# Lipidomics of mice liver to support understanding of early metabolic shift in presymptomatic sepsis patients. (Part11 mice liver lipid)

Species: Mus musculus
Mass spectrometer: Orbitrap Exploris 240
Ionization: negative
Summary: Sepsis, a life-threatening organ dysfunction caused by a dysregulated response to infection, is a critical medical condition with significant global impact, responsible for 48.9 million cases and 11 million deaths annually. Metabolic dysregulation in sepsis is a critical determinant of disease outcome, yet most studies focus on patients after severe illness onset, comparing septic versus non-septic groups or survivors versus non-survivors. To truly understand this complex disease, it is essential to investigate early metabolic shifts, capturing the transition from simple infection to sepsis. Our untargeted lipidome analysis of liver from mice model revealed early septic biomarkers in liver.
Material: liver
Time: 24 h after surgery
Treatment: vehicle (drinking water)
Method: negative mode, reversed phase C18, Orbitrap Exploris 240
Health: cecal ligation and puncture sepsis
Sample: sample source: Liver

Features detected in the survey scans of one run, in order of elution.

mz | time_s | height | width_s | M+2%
461.116 | 842 | 2.6e5 | 4 | 23
666.604 | 842 | 2.3e5 | 4 | 15
640.588 | 842 | 2.0e5 | 4 | -
969.192 | 842 | 2.0e5 | 5 | 23
1125.208 | 842 | 1.6e5 | 4 | 90
657.578 | 842 | 1.4e5 | 4 | -
1120.239 | 842 | 1.4e5 | 3 | 43
656.576 | 842 | 1.3e5 | 4 | -
630.560 | 842 | 1.3e5 | 3 | 40
1114.228 | 842 | 1.1e5 | 5 | -
1093.220 | 843 | 3.8e5 | 5 | -
637.589 | 843 | 1.4e5 | 5 | -
789.144 | 843 | 1.2e5 | 4 | 67
1206.261 | 844 | 7.6e4 | 4 | -
720.371 | 845 | 1.2e5 | 4 | -
710.631 | 845 | 8.6e4 | 5 | -
695.594 | 846 | 2.6e5 | 4 | -
746.591 | 846 | 1.6e5 | 3 | -
691.581 | 846 | 1.5e5 | 5 | -
682.591 | 846 | 8.4e4 | 5 | -
1118.210 | 847 | 3.6e5 | 6 | 30
668.575 | 847 | 3.5e5 | 4 | -
692.620 | 847 | 1.4e5 | 5 | -
1229.204 | 847 | 1.4e5 | 5 | 89
652.589 | 847 | 4.5e5 | 4 | 11
669.579 | 847 | 3.2e5 | 5 | 22
642.560 | 847 | 2.8e5 | 3 | 29
1139.242 | 847 | 1.8e5 | 3 | 106
1152.192 | 847 | 1.7e5 | 5 | 88
1151.192 | 847 | 1.1e5 | 5 | -
1098.202 | 847 | 9.7e4 | 9 | -
665.566 | 847 | 9.5e4 | 4 | -
720.576 | 848 | 1.2e5 | 4 | -
842.672 | 849 | 3.3e5 | 4 | 21
832.644 | 849 | 1.5e5 | 3 | 51
910.660 | 849 | 1.1e5 | 3 | -
1085.129 | 849 | 3.1e5 | 4 | 108
1243.240 | 849 | 9.6e4 | 7 | 70
1205.261 | 850 | 2.2e5 | 11 | 107
1400.182 | 851 | 1.9e5 | 5 | -
1402.185 | 852 | 4.0e5 | 5 | 70
1335.305 | 852 | 3.7e5 | 3 | 72
387.097 | 852 | 3.5e5 | 4 | -
743.138 | 852 | 3.1e5 | 4 | 49
678.604 | 852 | 2.7e5 | 4 | -
1410.215 | 852 | 2.6e5 | 4 | -
1334.305 | 852 | 2.5e5 | 5 | -
1435.313 | 852 | 1.7e5 | 5 | -
1422.247 | 852 | 1.7e5 | 5 | -
203.074 | 852 | 1.4e5 | 5 | -
1025.253 | 852 | 1.3e5 | 3 | 86
1355.190 | 852 | 1.2e5 | 19 | -
1191.232 | 852 | 9.7e4 | 5 | -
1425.182 | 852 | 9.4e4 | 7 | -
1355.306 | 852 | 9.0e4 | 4 | 79
780.825 | 852 | 8.5e4 | 12 | -
1080.639 | 852 | 7.6e4 | 5 | -
297.047 | 853 | 4.8e5 | 4 | -
224.027 | 853 | 4.2e5 | 4 | -
225.025 | 853 | 3.6e5 | 3 | -
1347.325 | 853 | 3.3e5 | 3 | -
203.087 | 853 | 3.2e5 | 4 | -
240.058 | 853 | 2.7e5 | 3 | -
1063.652 | 853 | 2.6e5 | 5 | 22
917.650 | 853 | 2.1e5 | 5 | 61
241.056 | 853 | 1.8e5 | 4 | -
1441.277 | 853 | 1.5e5 | 4 | -
1420.242 | 853 | 1.3e5 | 5 | -
201.071 | 853 | 1.2e5 | 4 | -
1131.641 | 853 | 1.2e5 | 6 | -
1193.611 | 853 | 9.7e4 | 5 | -
609.557 | 853 | 9.3e4 | 23 | -
1433.318 | 853 | 9.2e4 | 4 | -
789.144 | 853 | 8.8e4 | 3 | -
1460.197 | 853 | 7.8e4 | 11 | 107
943.651 | 853 | 7.6e4 | 5 | -
1315.196 | 853 | 7.5e4 | 4 | -
849.661 | 853 | 2.7e5 | 5 | 44
989.648 | 853 | 2.2e5 | 5 | -
1057.636 | 853 | 2.0e5 | 5 | 27
876.681 | 853 | 1.7e5 | 4 | -
1053.624 | 853 | 1.3e5 | 4 | 50
944.665 | 853 | 1.2e5 | 5 | -
1266.230 | 853 | 9.7e4 | 10 | 68
911.657 | 853 | 9.3e4 | 9 | -
1012.651 | 853 | 8.5e4 | 5 | -
973.671 | 853 | 8.4e4 | 3 | -
985.636 | 854 | 1.6e5 | 5 | 58
1125.623 | 854 | 1.4e5 | 5 | -
1209.258 | 855 | 1.2e5 | 10 | -
685.543 | 855 | 4.9e5 | 3 | 9
684.547 | 855 | 1.1e5 | 3 | -
766.401 | 855 | 9.9e4 | 3 | 73
758.370 | 855 | 9.6e4 | 3 | -
757.505 | 856 | 4.3e5 | 3 | -
493.242 | 856 | 4.2e5 | 13 | -
1159.167 | 856 | 2.5e5 | 5 | -
753.531 | 856 | 2.4e5 | 3 | -
1161.164 | 856 | 1.3e5 | 3 | -
756.372 | 856 | 8.8e4 | 4 | -
702.533 | 856 | 7.6e4 | 3 | -
965.195 | 857 | 1.4e5 | 5 | -
1361.211 | 857 | 1.1e5 | 5 | -
967.193 | 857 | 1.0e5 | 6 | -
1356.190 | 857 | 9.7e4 | 8 | -
711.559 | 858 | 1.2e5 | 4 | -
1268.172 | 859 | 9.6e4 | 3 | 75
1354.191 | 861 | 9.7e4 | 14 | -
762.580 | 862 | 3.6e5 | 4 | 20
607.328 | 862 | 1.3e5 | 12 | -
201.071 | 862 | 1.3e5 | 5 | -
726.539 | 862 | 1.2e5 | 3 | 91
203.074 | 862 | 9.2e4 | 5 | -
1357.187 | 862 | 8.5e4 | 5 | -
322.904 | 862 | 8.2e4 | 12 | -
666.841 | 862 | 8.2e4 | 55 | -
781.508 | 862 | 2.2e5 | 4 | 49
203.087 | 862 | 2.2e5 | 5 | -
1330.211 | 862 | 1.9e5 | 3 | 88
718.616 | 862 | 1.6e5 | 4 | -
436.877 | 862 | 1.4e5 | 92 | -
791.536 | 862 | 1.2e5 | 4 | -
786.629 | 862 | 1.1e5 | 3 | -
1398.237 | 862 | 8.8e4 | 7 | -
770.797 | 862 | 7.8e4 | 11 | -
771.478 | 863 | 1.6e5 | 5 | 96
646.613 | 863 | 1.2e5 | 3 | -
1458.206 | 863 | 9.5e4 | 18 | -
1343.160 | 863 | 7.8e4 | 8 | 109
780.581 | 864 | 3.6e5 | 4 | 25
924.675 | 864 | 1.7e5 | 4 | -
736.564 | 864 | 1.6e5 | 4 | -
1422.179 | 864 | 1.5e5 | 7 | 74
1311.192 | 864 | 1.2e5 | 22 | -
1305.208 | 864 | 9.8e4 | 3 | -
1370.164 | 864 | 8.9e4 | 12 | 76
1367.161 | 864 | 8.4e4 | 19 | -
565.281 | 864 | 8.2e4 | 8 | -
846.659 | 864 | 2.1e5 | 5 | 58
254.917 | 864 | 9.7e4 | 93 | -
1421.176 | 864 | 7.7e4 | 14 | -
1302.242 | 865 | 9.0e4 | 3 | 75
1097.202 | 866 | 1.1e5 | 7 | 86
1187.251 | 866 | 8.7e4 | 9 | -
1476.206 | 866 | 3.0e5 | 5 | 86
224.027 | 867 | 3.1e5 | 4 | -
297.047 | 867 | 2.7e5 | 3 | -
1408.323 | 867 | 2.6e5 | 4 | -
225.025 | 867 | 2.4e5 | 4 | -
1421.345 | 867 | 2.0e5 | 3 | 90
1484.232 | 867 | 1.8e5 | 4 | -
240.059 | 867 | 1.7e5 | 3 | -
241.056 | 867 | 1.1e5 | 3 | -
387.097 | 867 | 9.7e4 | 3 | -
1100.271 | 867 | 8.8e4 | 3 | -
1474.205 | 868 | 1.5e5 | 5 | -
395.908 | 868 | 8.8e4 | 90 | -
873.707 | 869 | 1.0e5 | 11 | -
1285.196 | 872 | 1.0e5 | 7 | 53
762.623 | 873 | 1.7e5 | 4 | -
707.612 | 873 | 1.3e5 | 3 | -
1293.226 | 873 | 9.4e4 | 7 | -
1247.219 | 874 | 3.7e5 | 7 | -
684.607 | 874 | 3.5e5 | 4 | 46
514.893 | 874 | 2.7e5 | 92 | -
711.625 | 874 | 2.7e5 | 4 | 17
1217.134 | 874 | 2.5e5 | 5 | -
1307.188 | 874 | 1.6e5 | 17 | -
504.864 | 874 | 1.4e5 | 92 | -
1176.178 | 874 | 7.5e4 | 11 | -
1157.168 | 874 | 3.5e5 | 5 | -
219.845 | 874 | 1.0e5 | 10 | -
1087.128 | 874 | 8.1e4 | 5 | -
668.620 | 875 | 3.3e5 | 4 | 23
1233.257 | 875 | 1.8e5 | 4 | -
1331.306 | 876 | 3.7e5 | 4 | -
658.591 | 876 | 1.0e5 | 5 | 49
1097.201 | 876 | 9.8e4 | 6 | 98
748.402 | 876 | 1.3e5 | 3 | -
1190.250 | 876 | 8.3e4 | 7 | 32
706.636 | 877 | 1.5e5 | 5 | -
696.607 | 878 | 8.9e4 | 4 | -
697.610 | 879 | 4.3e5 | 5 | 18
693.597 | 879 | 2.5e5 | 4 | 21
748.607 | 879 | 2.5e5 | 4 | -
794.597 | 879 | 1.0e5 | 4 | -
313.078 | 880 | 3.7e5 | 3 | 14
1482.342 | 880 | 2.2e5 | 3 | -
297.047 | 880 | 1.8e5 | 3 | -
224.027 | 880 | 1.7e5 | 3 | -
225.025 | 880 | 1.4e5 | 3 | -
718.854 | 880 | 9.7e4 | 59 | -
240.059 | 880 | 8.6e4 | 3 | -
1401.234 | 880 | 7.9e4 | 21 | -
1173.290 | 881 | 8.1e4 | 3 | 66
743.139 | 883 | 8.0e4 | 7 | 65
713.575 | 886 | 2.4e5 | 4 | -
785.536 | 886 | 1.7e5 | 4 | -
781.562 | 886 | 1.5e5 | 4 | -
1397.237 | 886 | 9.4e4 | 21 | -
